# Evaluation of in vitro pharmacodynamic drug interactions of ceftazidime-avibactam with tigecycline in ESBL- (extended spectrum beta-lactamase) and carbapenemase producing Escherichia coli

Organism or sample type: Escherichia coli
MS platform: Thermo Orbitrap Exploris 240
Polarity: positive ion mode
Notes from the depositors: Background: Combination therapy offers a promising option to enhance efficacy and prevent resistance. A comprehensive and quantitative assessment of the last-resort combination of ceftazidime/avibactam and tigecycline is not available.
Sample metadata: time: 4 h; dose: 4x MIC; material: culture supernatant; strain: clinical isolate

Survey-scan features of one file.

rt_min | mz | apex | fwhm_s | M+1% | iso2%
2.42 | 288.0976 | 1.4e6 | 7 | - | -
2.42 | 87.0996 | 9.5e5 | 16 | - | -
2.43 | 306.1082 | 2.0e6 | 6 | 22 | -
2.43 | 754.5061 | 1.8e6 | 12 | 49 | 18
2.43 | 268.1038 | 9.0e5 | 8 | - | -
2.43 | 604.3334 | 7.3e5 | 9 | - | -
2.43 | 562.3803 | 5.2e5 | 20 | - | -
2.45 | 615.3589 | 4.5e6 | 10 | 34 | 9
2.45 | 550.2866 | 1.4e6 | 6 | 31 | -
2.45 | 305.1492 | 1.3e6 | 9 | - | -
2.45 | 209.1283 | 9.4e5 | 20 | - | -
2.45 | 521.2965 | 7.7e5 | 8 | - | -
2.45 | 576.3961 | 6.6e5 | 15 | - | -
2.45 | 618.3491 | 5.7e5 | 9 | - | -
2.46 | 572.4011 | 3.6e6 | 8 | 30 | -
2.46 | 376.2229 | 3.0e6 | 10 | 26 | -
2.46 | 643.4380 | 2.9e6 | 35 | - | -
2.46 | 199.1804 | 2.1e6 | 12 | 12 | -
2.46 | 560.4012 | 2.0e6 | 20 | 29 | -
2.46 | 360.1944 | 1.6e6 | 11 | - | -
2.46 | 544.3336 | 1.2e6 | 14 | 23 | -
2.46 | 323.1387 | 1.2e6 | 6 | - | -
2.46 | 537.3753 | 1.1e6 | 7 | 36 | -
2.46 | 489.3640 | 9.9e5 | 8 | 34 | -
2.46 | 61.2969 | 9.4e5 | 19 | - | -
2.46 | 698.3954 | 7.9e5 | 14 | 47 | -
2.46 | 525.3754 | 7.8e5 | 7 | - | -
2.46 | 659.4328 | 7.1e5 | 23 | - | -
2.46 | 426.3069 | 7.0e5 | 5 | - | -
2.46 | 397.2441 | 5.4e5 | 14 | - | -
2.48 | 657.3962 | 2.0e6 | 18 | - | -
2.48 | 358.2082 | 1.4e6 | 7 | 21 | -
2.48 | 405.1655 | 1.1e6 | 25 | - | -
2.48 | 641.4221 | 6.9e5 | 20 | 49 | -
2.49 | 246.1829 | 2.8e6 | 19 | - | -
2.49 | 245.2375 | 9.6e5 | 20 | - | -
2.49 | 245.1988 | 8.1e5 | 12 | - | -
2.49 | 505.2288 | 6.4e5 | 20 | 38 | -
2.49 | 590.3543 | 6.1e5 | 14 | - | -
2.49 | 511.3599 | 5.3e5 | 6 | - | -
2.51 | 153.1021 | 7.1e5 | 15 | - | -
2.53 | 118.1225 | 1.5e6 | 7 | - | -
2.53 | 558.3856 | 1.4e6 | 19 | 34 | -
2.53 | 658.4571 | 7.3e5 | 14 | - | -
2.53 | 658.3996 | 6.9e5 | 15 | - | -
2.53 | 851.5582 | 6.6e5 | 10 | 50 | -
2.54 | 392.1925 | 1.6e6 | 7 | 16 | -
2.54 | 89.0418 | 1.0e6 | 7 | - | -
2.54 | 245.1715 | 5.7e5 | 19 | - | -
2.54 | 251.1354 | 5.1e5 | 7 | - | -
2.56 | 580.3817 | 9.6e5 | 8 | 35 | -
2.57 | 268.1290 | 2.9e6 | 10 | 17 | -
2.57 | 740.4905 | 2.7e6 | 11 | 29 | -
2.57 | 657.4547 | 2.1e6 | 11 | - | -
2.57 | 461.2730 | 1.7e6 | 13 | - | -
2.57 | 251.1410 | 1.5e6 | 47 | - | -
2.57 | 120.0806 | 1.5e6 | 8 | - | -
2.57 | 566.3653 | 1.2e6 | 19 | 32 | -
2.57 | 451.2313 | 5.7e5 | 7 | - | -
2.57 | 305.3028 | 5.1e5 | 9 | - | -
2.59 | 227.1389 | 2.8e6 | 15 | 17 | 24
2.59 | 94.0650 | 1.1e6 | 6 | - | -
2.59 | 574.4168 | 9.8e5 | 14 | - | -
2.59 | 477.2467 | 9.6e5 | 10 | - | -
2.59 | 498.3280 | 7.9e5 | 14 | - | -
2.59 | 435.2573 | 7.3e5 | 8 | - | -
2.59 | 273.1319 | 6.9e5 | 15 | - | -
2.59 | 228.4187 | 6.2e5 | 23 | - | -
2.60 | 245.1786 | 1.9e6 | 9 | - | -
2.60 | 251.2037 | 5.8e5 | 31 | - | -
2.62 | 306.1081 | 1.2e6 | 6 | - | -
2.62 | 579.3691 | 9.7e5 | 12 | - | -
2.62 | 767.5094 | 8.9e5 | 19 | - | -
2.62 | 288.0976 | 6.4e5 | 6 | - | -
2.63 | 199.1440 | 2.9e6 | 65 | - | -
2.63 | 245.1923 | 2.5e6 | 8 | - | -
2.63 | 287.1599 | 2.3e6 | 38 | - | -
2.63 | 255.1700 | 1.1e6 | 13 | - | -
2.63 | 258.1444 | 1.0e6 | 19 | - | -
2.63 | 366.1787 | 9.1e5 | 14 | - | -
2.63 | 186.1024 | 6.0e5 | 10 | - | -
2.63 | 62.7879 | 5.6e5 | 33 | - | -
2.65 | 715.4224 | 9.5e5 | 19 | - | -
2.66 | 578.3654 | 2.9e6 | 21 | - | -
2.66 | 328.2125 | 1.5e6 | 11 | - | -
2.68 | 293.1129 | 3.0e6 | 19 | 18 | -
2.68 | 183.1126 | 1.6e6 | 14 | 10 | -
2.68 | 385.2806 | 9.5e5 | 12 | - | -
2.68 | 468.2448 | 9.0e5 | 17 | - | -
2.70 | 229.1182 | 5.1e6 | 13 | 13 | -
2.70 | 766.5060 | 2.4e6 | 15 | - | -
2.70 | 115.0864 | 5.8e5 | 18 | - | -
2.71 | 72.0806 | 3.8e6 | 14 | - | -
2.71 | 329.2200 | 1.9e6 | 14 | - | -
2.71 | 644.4415 | 1.1e6 | 34 | - | -
2.71 | 169.1334 | 6.6e5 | 18 | - | -
2.71 | 259.1108 | 5.7e5 | 13 | - | -
2.73 | 457.2289 | 2.5e6 | 11 | 18 | -
2.73 | 121.0759 | 5.4e5 | 9 | - | -
2.73 | 403.1529 | 5.2e5 | 12 | - | -
2.74 | 328.2353 | 1.4e6 | 16 | - | -
2.74 | 328.2380 | 1.0e6 | 5 | - | -
2.74 | 74.0599 | 8.5e5 | 127 | - | -
2.74 | 576.3133 | 5.7e5 | 20 | - | -
2.74 | 696.3803 | 5.5e5 | 16 | - | -
2.76 | 245.1494 | 1.4e6 | 21 | - | -
2.76 | 521.2238 | 9.8e5 | 7 | 20 | -
2.76 | 653.3859 | 5.8e5 | 16 | 46 | -
2.77 | 70.0650 | 4.0e6 | 46 | - | -
2.77 | 166.0722 | 1.3e6 | 7 | - | -
2.77 | 229.1471 | 1.0e6 | 22 | - | -
2.77 | 254.1172 | 8.0e5 | 31 | 30 | -
2.77 | 275.1024 | 7.3e5 | 7 | - | -
2.77 | 557.3731 | 6.6e5 | 29 | - | -
2.77 | 279.1588 | 6.3e5 | 7 | - | -
2.79 | 132.1017 | 5.5e6 | 7 | - | -
2.79 | 163.1228 | 6.1e5 | 7 | - | -
2.79 | 253.1538 | 5.8e5 | 13 | - | -
2.80 | 279.1621 | 8.1e5 | 6 | - | -
2.82 | 325.1755 | 1.8e6 | 21 | 24 | -
2.83 | 360.1953 | 4.9e6 | 13 | 17 | -
2.83 | 61.0395 | 1.9e6 | 7 | - | -
2.83 | 120.0806 | 1.9e6 | 7 | - | -
2.83 | 326.1707 | 1.2e6 | 21 | - | -
2.83 | 594.3852 | 6.9e5 | 7 | - | -
2.83 | 578.3182 | 5.7e5 | 9 | 33 | -
2.83 | 280.1674 | 5.2e5 | 8 | - | -
2.85 | 252.1474 | 3.3e6 | 52 | - | -
2.85 | 749.4065 | 9.7e5 | 10 | 44 | -
2.85 | 647.3277 | 6.4e5 | 9 | - | -
2.87 | 306.1082 | 1.8e6 | 7 | 23 | -
2.87 | 539.3180 | 1.1e6 | 18 | 26 | -
2.87 | 156.1130 | 9.4e5 | 7 | - | -
2.88 | 72.0807 | 3.4e6 | 5 | - | -
2.88 | 288.0977 | 9.2e5 | 7 | - | -
2.88 | 272.1391 | 5.7e5 | 9 | - | -
2.90 | 558.3278 | 1.7e6 | 20 | 31 | -
2.90 | 247.1188 | 1.5e6 | 18 | 18 | -
2.90 | 124.0391 | 1.4e6 | 17 | - | -
2.90 | 378.2133 | 9.4e5 | 23 | - | -
2.90 | 183.1490 | 7.7e5 | 22 | - | -
2.90 | 164.0705 | 6.7e5 | 11 | - | -
2.91 | 132.1017 | 5.2e6 | 11 | - | -
2.91 | 721.3870 | 1.3e6 | 20 | 42 | -
2.91 | 251.1610 | 8.7e5 | 32 | - | -
2.91 | 599.3276 | 6.1e5 | 21 | - | -
2.93 | 251.1425 | 1.7e6 | 9 | - | -
2.94 | 741.4283 | 8.2e5 | 10 | - | -
2.96 | 472.2481 | 2.3e6 | 21 | 19 | -
2.96 | 130.0497 | 1.4e6 | 105 | - | -
2.96 | 701.4070 | 1.2e6 | 21 | - | -
2.96 | 554.2813 | 5.6e5 | 18 | - | -
2.96 | 128.0704 | 5.6e5 | 36 | - | -
2.96 | 493.2265 | 5.5e5 | 18 | - | -
2.96 | 658.3922 | 5.1e5 | 7 | - | -
2.97 | 408.2490 | 6.2e6 | 12 | 26 | 4
2.97 | 240.1017 | 6.0e6 | 11 | 17 | -
2.97 | 104.1068 | 5.7e6 | 6 | - | -
2.97 | 70.0651 | 3.3e6 | 7 | 9 | -
2.97 | 644.3756 | 1.7e6 | 9 | 43 | -
2.97 | 721.4483 | 1.1e6 | 8 | 42 | -
2.97 | 235.1439 | 7.5e5 | 11 | - | -
2.97 | 229.1443 | 5.5e5 | 5 | - | -
2.99 | 350.2072 | 4.5e6 | 12 | 18 | -
2.99 | 265.1638 | 6.9e5 | 9 | - | -
3.01 | 445.3018 | 2.2e6 | 13 | 28 | -
3.01 | 85.0759 | 1.3e6 | 7 | - | -
3.01 | 735.3913 | 1.1e6 | 10 | - | -
3.01 | 699.3910 | 7.9e5 | 22 | 46 | -
3.01 | 266.1510 | 6.4e5 | 12 | - | -
3.01 | 206.1174 | 6.3e5 | 10 | - | -
3.01 | 219.1491 | 6.0e5 | 13 | - | -
3.02 | 261.0902 | 3.9e6 | 16 | 11 | -
3.02 | 120.0807 | 3.5e6 | 16 | 8 | -
3.02 | 622.3801 | 1.6e6 | 10 | 40 | -
3.02 | 245.1283 | 1.0e6 | 12 | - | -
3.02 | 521.1729 | 1.0e6 | 9 | 33 | -
3.02 | 493.2923 | 8.5e5 | 16 | - | -
3.02 | 607.3805 | 8.0e5 | 18 | - | -
3.02 | 513.2676 | 7.5e5 | 14 | 36 | -
3.02 | 580.3703 | 7.3e5 | 13 | 39 | -
3.02 | 416.2153 | 5.9e5 | 11 | - | -
3.02 | 635.4117 | 5.8e5 | 11 | 32 | -
3.04 | 209.1284 | 7.1e5 | 19 | - | -
3.05 | 265.1621 | 5.7e5 | 13 | - | -
3.05 | 719.4326 | 5.5e5 | 13 | 43 | -
3.05 | 658.3792 | 5.4e5 | 6 | 51 | -
3.07 | 285.1343 | 3.4e6 | 19 | 17 | -
3.07 | 525.2703 | 2.4e6 | 15 | 39 | -
3.07 | 556.3335 | 1.0e6 | 17 | 37 | -
3.07 | 362.2108 | 8.2e5 | 14 | - | -
3.07 | 189.1021 | 7.2e5 | 8 | - | -
3.07 | 358.1428 | 5.3e5 | 19 | - | -
3.10 | 396.1949 | 1.5e6 | 11 | 33 | -
3.13 | 287.1711 | 3.3e6 | 10 | 14 | -
3.13 | 229.1472 | 1.1e6 | 18 | - | -
3.14 | 132.1019 | 4.8e6 | 6 | - | -
3.14 | 231.1621 | 1.5e6 | 33 | - | -
3.14 | 429.2817 | 9.2e5 | 15 | - | -
3.14 | 312.1915 | 6.7e5 | 28 | - | -
3.18 | 342.2133 | 1.0e6 | 13 | - | -
3.21 | 415.2548 | 1.5e6 | 33 | 19 | -
3.21 | 229.1474 | 1.1e6 | 12 | - | -
3.21 | 357.1654 | 1.1e6 | 15 | 20 | -
3.21 | 273.1442 | 5.8e5 | 27 | - | -
3.24 | 619.3440 | 9.7e5 | 16 | - | -
3.24 | 654.3482 | 5.5e5 | 15 | - | -
3.25 | 487.3122 | 9.8e5 | 22 | - | -
3.27 | 313.1544 | 9.3e5 | 12 | 18 | -
3.28 | 70.0650 | 3.8e6 | 23 | - | -
3.28 | 231.1791 | 1.0e6 | 4 | - | -
3.28 | 231.2177 | 5.5e5 | 14 | - | -
3.30 | 120.0806 | 1.5e6 | 15 | - | -
3.30 | 641.4223 | 8.0e5 | 22 | 51 | -
3.30 | 293.6471 | 7.9e5 | 18 | - | -
3.30 | 557.3734 | 6.6e5 | 19 | - | -
3.31 | 346.2334 | 1.5e6 | 23 | - | -
3.31 | 249.0902 | 9.5e5 | 18 | - | -
3.31 | 586.2866 | 8.8e5 | 43 | - | -
3.31 | 305.1164 | 5.3e5 | 28 | - | -
3.34 | 305.1492 | 1.9e6 | 13 | - | -
3.34 | 185.1283 | 1.2e6 | 19 | - | -
3.34 | 227.1753 | 8.4e5 | 18 | - | -
3.36 | 186.0872 | 3.2e6 | 8 | 10 | -
3.36 | 556.3698 | 2.7e6 | 16 | - | -
3.36 | 417.2163 | 1.1e6 | 17 | - | -
3.36 | 229.1486 | 9.0e5 | 20 | - | -
3.36 | 330.2020 | 5.7e5 | 10 | - | -
3.38 | 724.3536 | 7.3e5 | 8 | - | -
3.38 | 266.0439 | 6.5e5 | 9 | - | -
3.38 | 655.4382 | 5.6e5 | 12 | - | -
3.38 | 199.1804 | 5.1e5 | 20 | - | -
3.41 | 643.4381 | 2.2e6 | 19 | 36 | -
3.41 | 414.2791 | 6.8e5 | 22 | - | -
3.42 | 726.3694 | 9.8e5 | 10 | 38 | -
3.44 | 297.1264 | 5.0e6 | 27 | 16 | 6
3.44 | 213.1597 | 2.7e6 | 40 | - | -
3.45 | 403.1497 | 4.7e6 | 19 | 22 | -
3.45 | 413.2756 | 2.6e6 | 24 | - | -
3.45 | 445.3017 | 1.1e6 | 17 | - | -
3.47 | 231.1238 | 7.3e5 | 4 | - | -
3.47 | 633.4440 | 5.6e5 | 14 | - | -
3.51 | 359.1599 | 1.7e6 | 18 | - | -
3.51 | 633.3122 | 1.3e6 | 18 | 37 | -
3.51 | 104.1210 | 5.3e5 | 15 | - | -
3.51 | 534.4223 | 5.2e5 | 7 | - | -
3.53 | 578.3547 | 1.2e6 | 32 | - | -
3.53 | 104.0923 | 6.1e5 | 13 | - | -
3.53 | 619.4747 | 6.0e5 | 8 | - | -
3.55 | 550.3341 | 2.8e6 | 18 | 26 | -
3.55 | 302.2072 | 2.0e6 | 21 | - | -
3.55 | 437.3694 | 1.7e6 | 9 | - | -
3.55 | 104.1092 | 1.5e6 | 10 | - | -
3.56 | 631.4380 | 6.5e6 | 17 | 34 | -
3.56 | 171.1491 | 4.4e6 | 19 | 13 | -
3.56 | 459.2598 | 2.7e6 | 51 | 30 | -
3.56 | 547.3893 | 2.6e6 | 20 | 24 | -
3.56 | 245.1282 | 8.8e5 | 12 | - | -
3.56 | 281.0986 | 8.3e5 | 11 | - | -
3.56 | 317.2200 | 7.1e5 | 15 | - | -
3.56 | 542.3908 | 7.1e5 | 7 | - | -
3.58 | 121.0646 | 1.7e6 | 9 | 11 | -
3.58 | 653.4204 | 9.2e5 | 16 | - | -
3.58 | 364.1865 | 9.1e5 | 8 | - | -
3.58 | 73.0839 | 6.0e5 | 7 | - | -
3.58 | 552.3504 | 5.7e5 | 11 | - | -
3.59 | 399.2599 | 4.0e6 | 20 | 26 | -
3.59 | 482.2967 | 1.4e6 | 20 | - | -
3.59 | 557.4015 | 1.1e6 | 22 | 38 | -
3.59 | 259.1651 | 8.9e5 | 18 | - | -
3.59 | 570.3024 | 7.1e5 | 13 | - | -
3.59 | 298.2122 | 5.1e5 | 14 | - | -
3.61 | 651.4067 | 2.1e6 | 12 | 44 | -
3.61 | 231.1818 | 1.6e6 | 20 | - | -
3.61 | 231.1863 | 5.1e5 | 25 | - | -
3.62 | 564.3385 | 1.8e6 | 16 | 31 | -
3.62 | 229.0972 | 1.1e6 | 10 | - | -
3.62 | 235.1265 | 5.7e5 | 31 | - | -
3.64 | 231.1775 | 5.5e6 | 22 | 11 | 51
3.64 | 566.3542 | 3.0e6 | 11 | 23 | -
3.64 | 338.2045 | 2.0e6 | 20 | 16 | -
3.64 | 532.3699 | 1.1e6 | 14 | 37 | -
3.64 | 497.2423 | 1.1e6 | 15 | 27 | -
3.65 | 231.1235 | 1.4e6 | 16 | - | -
3.65 | 219.1490 | 1.4e6 | 13 | - | -
3.65 | 270.1844 | 1.4e6 | 11 | - | -
3.65 | 374.1473 | 6.0e5 | 10 | - | -
3.65 | 577.3698 | 5.6e5 | 14 | - | -
3.65 | 186.1680 | 5.6e5 | 27 | - | -
3.65 | 605.3762 | 5.2e5 | 9 | - | -
3.67 | 72.0794 | 2.7e6 | 22 | - | -
3.67 | 247.1438 | 2.3e6 | 14 | - | -
3.67 | 354.1787 | 1.4e6 | 15 | 24 | -
3.67 | 228.4172 | 8.9e5 | 23 | - | -
3.67 | 69.0697 | 6.2e5 | 6 | - | -
3.67 | 338.1979 | 5.7e5 | 16 | - | -
3.67 | 668.4441 | 5.3e5 | 9 | - | -
3.68 | 232.1672 | 5.0e6 | 27 | - | -
3.68 | 271.1893 | 3.5e6 | 12 | 11 | -
3.68 | 236.1157 | 9.0e5 | 29 | - | -
3.68 | 585.4073 | 9.0e5 | 10 | 26 | -
3.68 | 279.1334 | 8.8e5 | 22 | - | -
3.68 | 629.4222 | 7.8e5 | 19 | - | -
3.68 | 358.1734 | 7.1e5 | 15 | - | -
3.70 | 723.3910 | 9.2e5 | 18 | - | -
3.70 | 598.3231 | 6.6e5 | 12 | - | -
3.70 | 760.4699 | 6.2e5 | 13 | - | -
3.72 | 185.1647 | 3.9e6 | 32 | - | -
3.72 | 112.0868 | 2.6e6 | 8 | - | -
3.72 | 231.1213 | 1.6e6 | 20 | - | -
3.72 | 548.3646 | 6.5e5 | 25 | - | -
3.72 | 231.2627 | 5.8e5 | 16 | - | -
3.72 | 522.3368 | 5.2e5 | 8 | - | -
3.72 | 67.5484 | 5.1e5 | 11 | - | -
3.73 | 231.2188 | 1.6e6 | 19 | - | -
3.73 | 233.1702 | 5.6e5 | 22 | - | -
3.75 | 461.2424 | 3.0e6 | 22 | - | -
3.75 | 342.2494 | 8.7e5 | 10 | - | -
3.75 | 257.1859 | 7.0e5 | 29 | - | -
3.75 | 560.3285 | 6.5e5 | 19 | - | -
3.75 | 556.3333 | 6.5e5 | 18 | - | -
3.76 | 491.2859 | 6.0e6 | 20 | 31 | -
3.76 | 87.0996 | 1.5e6 | 19 | - | -
3.76 | 272.1986 | 1.1e6 | 5 | - | -
3.76 | 231.1842 | 9.8e5 | 12 | - | -
3.76 | 231.1508 | 5.4e5 | 19 | - | -
3.79 | 231.1629 | 5.3e6 | 14 | - | -
3.79 | 231.1787 | 2.7e6 | 5 | - | -
3.79 | 493.2287 | 1.7e6 | 20 | 28 | -
3.79 | 231.1577 | 1.4e6 | 13 | - | -
3.79 | 86.0947 | 1.0e6 | 36 | - | -
3.79 | 639.4186 | 9.5e5 | 10 | 34 | -
3.79 | 562.3802 | 7.4e5 | 19 | 26 | -
3.79 | 73.0840 | 6.9e5 | 3 | - | -
3.81 | 385.2442 | 3.4e6 | 16 | 22 | -
3.81 | 200.1279 | 1.1e6 | 14 | - | -
3.82 | 352.1631 | 6.7e5 | 15 | - | -
3.82 | 435.1757 | 6.7e5 | 35 | - | -
3.82 | 513.2676 | 5.2e5 | 16 | - | -
3.84 | 462.2457 | 6.3e5 | 21 | - | -
3.86 | 196.0967 | 5.5e5 | 23 | - | -
3.87 | 221.0920 | 4.3e6 | 19 | 13 | -
3.87 | 627.4067 | 1.5e6 | 11 | 32 | -
3.87 | 130.0497 | 1.4e6 | 58 | - | -
3.87 | 69.0697 | 6.4e5 | 13 | - | -
3.89 | 221.1033 | 8.0e5 | 23 | - | -
3.89 | 543.3575 | 5.1e5 | 12 | - | -
3.90 | 271.1764 | 1.1e6 | 17 | 17 | -
3.90 | 74.0599 | 6.5e5 | 39 | - | -
3.90 | 259.1286 | 5.6e5 | 24 | - | -
3.93 | 542.3543 | 1.3e6 | 18 | - | -
3.95 | 160.1331 | 3.0e6 | 21 | 10 | -
3.95 | 779.5123 | 9.2e5 | 11 | 46 | -
3.95 | 272.1990 | 5.4e5 | 12 | - | -
3.95 | 330.1656 | 5.1e5 | 19 | - | -
3.95 | 380.2177 | 5.1e5 | 18 | 25 | -
3.96 | 120.0806 | 2.3e6 | 15 | - | -
3.96 | 131.1177 | 2.3e6 | 17 | - | -
3.96 | 426.2020 | 1.5e6 | 25 | 31 | -
3.98 | 639.4052 | 5.4e5 | 17 | - | -
4.02 | 511.3318 | 3.6e6 | 24 | - | -
4.04 | 120.0807 | 2.8e6 | 5 | - | -
4.04 | 442.2656 | 1.7e6 | 18 | 19 | -
4.04 | 348.1950 | 1.1e6 | 15 | 18 | -
4.04 | 548.2839 | 9.9e5 | 29 | - | -
4.07 | 70.0638 | 3.2e6 | 11 | - | -
4.07 | 738.4748 | 2.5e6 | 18 | 51 | 14
4.07 | 132.0654 | 1.9e6 | 213 | - | -
4.07 | 454.2655 | 9.4e5 | 18 | - | -
4.07 | 340.1693 | 5.7e5 | 14 | - | -
4.09 | 532.3099 | 1.2e6 | 23 | - | -
4.09 | 576.3413 | 1.1e6 | 13 | - | -
4.09 | 127.1229 | 5.2e5 | 10 | - | -
4.10 | 120.0806 | 3.2e6 | 4 | - | -
4.12 | 104.1069 | 4.2e6 | 6 | - | -
4.12 | 327.2103 | 3.1e6 | 38 | - | -
4.12 | 512.3345 | 7.4e5 | 20 | - | -
4.12 | 554.3542 | 5.9e5 | 26 | - | -
4.13 | 339.1660 | 3.0e6 | 19 | - | -
4.13 | 295.1761 | 2.8e6 | 17 | - | -
4.13 | 751.5063 | 2.0e6 | 12 | - | -
4.13 | 431.2289 | 7.0e5 | 15 | - | -
4.13 | 392.1925 | 6.6e5 | 7 | - | -
4.13 | 84.0806 | 5.5e5 | 23 | - | -
4.13 | 229.2478 | 5.3e5 | 4 | - | -
4.16 | 72.0806 | 3.7e6 | 3 | - | -
4.16 | 229.1356 | 9.5e5 | 20 | - | -
4.18 | 70.0637 | 5.4e6 | 6 | - | -
4.18 | 229.1704 | 9.1e5 | 8 | - | -
4.18 | 752.5096 | 7.6e5 | 10 | - | -
4.18 | 242.1778 | 7.4e5 | 12 | - | -
4.18 | 570.3489 | 5.1e5 | 22 | - | -
4.20 | 355.1497 | 2.5e6 | 28 | - | -
4.21 | 311.1598 | 1.1e6 | 20 | - | -
4.21 | 230.1651 | 9.3e5 | 8 | - | -
4.21 | 596.3279 | 8.1e5 | 10 | - | -
4.23 | 229.1440 | 3.6e6 | 5 | - | -
4.23 | 72.0806 | 3.4e6 | 20 | - | -
4.23 | 229.1661 | 1.9e6 | 20 | - | -
4.23 | 219.1336 | 7.5e5 | 4 | - | -
